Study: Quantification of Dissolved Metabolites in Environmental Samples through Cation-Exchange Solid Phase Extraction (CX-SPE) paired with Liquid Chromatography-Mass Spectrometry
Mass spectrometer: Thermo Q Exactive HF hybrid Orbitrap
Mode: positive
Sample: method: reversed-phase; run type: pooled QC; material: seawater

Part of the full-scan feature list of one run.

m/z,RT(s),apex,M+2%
113.096,95,1.4e5,-
131.107,95,8.0e4,-
149.023,95,3.3e5,-
163.050,95,1.5e5,-
213.281,95,9.2e4,-
214.902,95,8.9e4,-
127.075,95,8.3e4,-
225.110,95,7.3e4,-
248.186,96,8.5e4,-
231.171,96,6.3e4,-
220.081,97,1.3e5,-
158.118,97,8.5e4,-
234.134,97,7.9e4,-
115.089,97,5.9e4,-
110.060,97,2.3e5,-
211.058,97,2.1e5,-
159.149,97,8.4e4,-
248.113,97,7.7e4,-
143.534,97,7.2e4,-
96.081,97,5.8e4,-
198.149,98,4.1e5,-
206.102,98,1.4e5,-
161.065,98,9.0e4,-
229.069,98,5.9e4,-
189.076,98,5.8e4,-
136.073,98,1.4e5,-
218.138,98,7.5e4,-
172.097,98,6.2e4,-
154.086,98,6.0e4,-
268.049,98,5.5e4,-
223.034,98,6.7e4,-
169.047,98,6.3e4,-
129.055,99,2.6e5,-
134.036,99,9.4e4,-
198.008,99,7.2e4,-
321.131,99,6.0e4,-
147.065,99,5.5e4,-
101.024,99,3.8e5,-
110.522,99,1.5e5,-
226.039,99,1.4e5,-
133.086,99,2.0e5,-
204.087,99,1.7e5,-
237.123,99,1.1e5,-
235.040,99,5.7e4,-
174.055,100,2.2e5,-
115.076,100,4.9e5,-
178.107,100,7.8e4,-
155.042,100,7.1e4,-
351.032,100,6.4e4,-
314.181,100,4.0e5,-
342.212,100,1.5e5,-
297.155,100,1.4e5,-
319.137,100,1.3e5,-
392.059,100,6.1e4,-
182.118,101,6.6e4,-
217.039,101,6.4e4,-
286.051,101,1.6e5,-
213.110,101,1.3e5,-
191.128,101,7.9e4,-
236.186,101,7.7e4,-
111.044,102,1.6e5,-
136.112,102,1.0e5,-
112.076,102,2.2e5,-
258.170,102,2.2e5,-
188.563,102,2.1e5,-
192.138,102,6.2e4,-
136.039,103,6.6e4,-
147.055,103,1.9e5,-
99.014,103,9.6e4,-
127.075,103,5.9e4,-
139.050,103,1.1e5,-
189.066,104,7.9e4,-
184.133,104,3.4e5,-
110.522,104,1.4e5,-
136.051,104,9.3e4,-
191.091,105,1.1e5,-
144.541,105,6.4e4,-
270.065,105,5.9e4,-
213.074,105,2.2e5,-
284.044,105,1.8e5,-
156.138,105,1.2e5,-
156.049,105,7.3e4,-
142.526,105,6.3e4,-
215.125,105,4.9e5,-
227.053,105,4.0e5,-
101.024,105,2.6e5,-
151.531,105,2.3e5,-
163.039,105,2.0e5,-
119.034,105,1.3e5,-
250.129,105,7.4e4,-
236.149,105,7.1e4,-
300.017,105,7.1e4,-
127.075,105,6.2e4,-
105.055,105,5.7e4,-
222.097,106,3.1e5,-
193.144,106,2.7e5,-
238.201,106,2.5e5,-
205.071,106,2.2e5,-
125.060,106,1.1e5,-
261.028,106,8.8e4,-
210.170,106,6.4e4,-
120.081,106,1.3e5,-
216.096,106,3.1e5,-
166.086,106,9.7e4,-
183.989,106,7.7e4,-
113.060,107,1.9e5,-
197.129,107,1.0e5,-
277.098,107,5.9e4,-
113.096,107,6.1e4,-
154.086,108,1.3e5,-
110.522,108,1.2e5,-
214.902,108,8.3e4,-
127.075,108,7.9e4,-
117.103,108,1.4e5,-
223.033,108,6.1e4,-
127.075,109,7.4e4,-
111.081,109,2.4e5,-
151.074,109,5.7e4,-
129.091,109,3.1e5,-
138.055,109,2.5e5,-
137.076,110,1.0e5,-
374.239,110,7.9e4,-
151.075,110,5.7e4,-
97.065,111,2.1e5,-
234.134,111,1.1e5,-
163.050,111,1.8e5,-
206.102,111,1.3e5,-
246.170,112,9.5e4,-
211.058,112,9.2e4,-
183.102,112,1.7e5,-
165.091,113,5.9e4,-
110.522,114,1.3e5,-
116.107,114,1.6e5,-
127.076,114,1.1e5,-
172.133,114,1.1e5,-
147.055,114,5.9e4,-
167.068,114,5.9e4,-
204.087,115,1.2e5,-
174.113,115,8.6e4,-
157.086,115,1.6e5,-
146.060,115,1.3e5,-
259.115,115,1.0e5,-
171.102,115,6.3e4,-
202.144,115,6.0e4,-
289.050,115,5.7e4,-
139.075,115,1.3e5,-
214.902,115,8.1e4,-
144.081,115,5.6e4,-
159.092,116,6.0e4,-
160.030,116,1.6e5,-
275.147,116,1.4e5,-
148.522,116,1.3e5,-
253.165,116,9.0e4,-
223.034,116,6.2e4,-
270.191,116,1.2e5,-
298.223,116,8.8e4,-
131.118,116,8.6e4,-
99.014,117,9.7e4,-
159.113,118,3.9e5,-
214.902,118,8.7e4,-
227.175,119,1.7e5,-
203.139,119,6.9e4,-
284.171,119,5.5e4,-
213.924,120,8.7e4,-
155.070,120,9.0e4,-
99.014,121,8.4e4,-
155.154,121,2.7e5,-
228.105,121,1.4e5,-
189.066,121,6.6e4,-
153.041,121,6.0e4,-
152.095,122,2.8e5,-
145.055,122,2.1e5,-
110.522,122,1.4e5,-
142.552,122,1.3e5,-
253.055,122,1.2e5,-
123.097,122,9.0e4,-
167.034,122,7.8e4,-
133.547,122,7.1e4,-
153.557,122,5.6e4,-
170.105,122,3.3e5,-
154.060,122,2.9e5,-
165.568,122,2.5e5,-
139.092,122,1.5e5,-
294.081,122,1.5e5,-
187.144,122,1.2e5,-
271.065,122,8.7e4,-
231.083,122,7.1e4,-
144.021,122,7.1e4,-
132.075,122,6.8e4,-
264.144,122,5.6e4,-
192.087,122,7.2e4,-
190.078,123,1.4e5,-
169.086,123,1.3e5,-
199.094,123,1.2e5,-
198.149,124,1.3e5,-
223.097,124,8.2e4,-
248.051,124,6.1e4,-
127.076,124,1.0e5,-
142.123,125,7.9e4,-
163.050,125,3.9e5,-
188.563,125,2.3e5,-
327.201,126,4.2e5,-
105.034,126,1.0e5,-
372.259,126,3.5e5,-
365.157,126,7.3e4,-
253.191,126,3.3e5,-
214.069,126,1.9e5,-
214.902,126,8.4e4,-
511.180,126,7.3e4,-
299.094,127,1.1e5,-
91.055,127,1.5e5,-
223.035,128,6.6e4,-
127.075,128,5.8e4,-
212.165,129,1.4e5,-
186.149,129,2.8e5,-
358.207,130,3.3e5,-
386.239,130,7.7e4,-
170.118,130,7.9e4,-
341.181,130,5.5e4,-
232.120,131,9.5e4,-
309.057,131,5.8e4,-
208.133,132,7.1e4,-
263.926,132,6.5e4,-
141.047,132,5.5e4,-
249.157,133,3.4e5,-
120.045,133,6.9e4,-
226.053,133,6.2e4,-
209.165,133,5.8e4,-
272.233,133,2.4e5,-
214.902,133,9.5e4,-
133.138,134,1.7e5,-
188.563,134,2.2e5,-
183.989,134,7.0e4,-
151.091,134,6.4e4,-
126.091,135,8.2e4,-
162.058,135,5.8e4,-
110.522,137,1.4e5,-
156.102,137,8.1e4,-
127.075,138,5.6e4,-
171.102,138,8.6e4,-
214.902,139,7.9e4,-
174.055,140,2.8e5,-
151.091,140,2.3e5,-
151.091,141,3.9e5,-
179.086,141,9.6e4,-
99.014,141,8.2e4,-
197.097,142,3.2e5,-
110.522,142,1.4e5,-
198.149,142,9.3e4,-
127.021,142,5.5e4,-
214.902,143,8.7e4,-
418.265,143,7.6e4,-
99.014,143,9.0e4,-
127.075,143,6.3e4,-
188.563,144,2.1e5,-
216.096,144,2.9e5,-
124.076,144,2.0e5,-
127.075,144,6.1e4,-
99.014,145,7.5e4,-
182.118,145,6.9e4,-
214.254,146,7.4e4,-
149.023,146,2.8e5,-
214.902,148,9.3e4,-
149.023,149,2.4e5,-
109.102,150,1.6e5,-
127.076,151,1.2e5,-
213.281,151,9.4e4,-
187.144,151,7.6e4,-
170.118,151,5.6e4,-
110.522,152,1.3e5,-
130.967,153,1.1e5,-
99.014,154,8.8e4,-
144.031,154,6.2e4,-
171.102,154,6.2e4,-
188.563,154,2.5e5,-
147.055,154,9.0e4,-
167.055,155,2.8e5,-
190.072,155,1.1e5,-
194.154,155,8.2e4,-
314.217,155,6.7e4,-
151.042,155,5.9e4,-
149.045,155,1.6e5,-
214.902,156,9.0e4,-
319.173,156,6.6e4,-
129.091,157,7.4e4,-
174.113,157,3.7e5,-
99.014,157,8.2e4,-
126.092,158,1.7e5,-
171.102,158,6.8e4,-
127.021,158,1.3e5,-
145.134,158,9.3e4,-
174.055,158,7.6e4,-
123.117,158,9.0e4,-
271.917,159,6.0e4,-
172.133,160,7.2e4,-
175.050,160,5.9e4,-
127.076,161,8.3e4,-
180.102,161,7.2e4,-
155.107,161,9.6e4,-
99.014,161,7.2e4,-
110.522,162,1.5e5,-
188.563,163,2.2e5,-
213.281,164,1.0e5,-
214.902,164,1.0e5,-
154.123,164,8.9e4,-
168.138,164,6.1e4,-
149.023,164,2.2e5,-
223.035,164,5.5e4,-
169.086,165,1.2e5,-
111.081,165,1.1e5,-
109.065,165,1.1e5,-
232.928,165,8.3e4,-
99.014,166,8.0e4,-
371.228,167,1.9e5,-
409.184,167,6.6e4,-
416.286,167,1.7e5,-
127.075,168,1.1e5,-
214.902,169,8.2e4,-
162.055,169,5.7e4,-
226.090,169,2.8e5,-
133.968,170,8.5e4,-
137.096,171,5.5e4,-
171.102,172,1.1e5,-
402.234,173,1.9e5,-
193.084,173,5.6e4,-
111.044,173,8.4e4,-
99.014,173,9.2e4,-
128.107,175,3.6e5,-
147.055,175,2.9e5,-
153.091,175,1.4e5,-
188.128,176,5.5e4,-
99.532,176,3.3e5,-
228.098,176,8.4e4,-
207.584,176,7.3e4,-
223.034,176,7.2e4,-
145.122,176,2.0e5,-
252.198,177,1.9e5,-
121.557,177,1.8e5,-
262.050,177,1.0e5,-
142.572,177,9.5e4,-
229.122,177,8.8e4,-
262.238,177,6.9e4,-
145.017,177,6.9e4,-
251.201,177,6.5e4,-
101.097,177,2.8e5,-
186.044,177,2.1e5,-
119.054,177,1.3e5,-
233.096,177,1.2e5,-
142.123,177,1.2e5,-
347.240,177,1.0e5,-
130.086,177,9.3e4,-
288.112,177,8.1e4,-
201.089,177,1.7e5,-
182.106,177,1.7e5,-
204.054,177,7.7e4,-
263.058,178,9.0e4,-
214.253,178,6.2e4,-
211.144,178,1.4e5,-
213.924,178,8.8e4,-
143.107,178,8.5e4,-
185.097,178,7.5e4,-
131.064,178,5.8e4,-
99.014,179,6.9e4,-
110.522,179,1.2e5,-
188.563,180,2.1e5,-
197.097,180,3.9e5,-
151.091,180,3.1e5,-
273.955,181,7.4e4,-
110.522,181,1.4e5,-
159.052,181,5.8e4,-
219.079,182,6.7e4,-
151.091,182,4.9e5,-
150.085,182,4.8e5,-
101.060,182,1.1e5,-
129.055,182,9.8e4,-
99.014,182,8.8e4,-
198.100,182,5.8e4,-
125.060,183,9.9e4,-
218.073,183,7.3e4,-
158.549,183,6.1e4,-
229.141,184,8.9e4,-
207.159,184,8.2e4,-
252.217,184,6.8e4,-
119.049,184,6.7e4,-
110.522,185,1.2e5,-
186.149,185,1.2e5,-
260.151,185,1.1e5,-
181.084,185,7.8e4,-
95.086,186,3.3e5,-
141.091,186,1.3e5,-
150.091,187,1.1e5,-
143.107,187,9.8e4,-
277.098,187,8.1e4,-
223.035,187,5.8e4,-
134.060,189,1.3e5,-
214.110,189,1.7e5,-
200.165,190,1.3e5,-
147.044,190,1.2e5,-
462.291,190,7.8e4,-
457.112,190,6.9e4,-
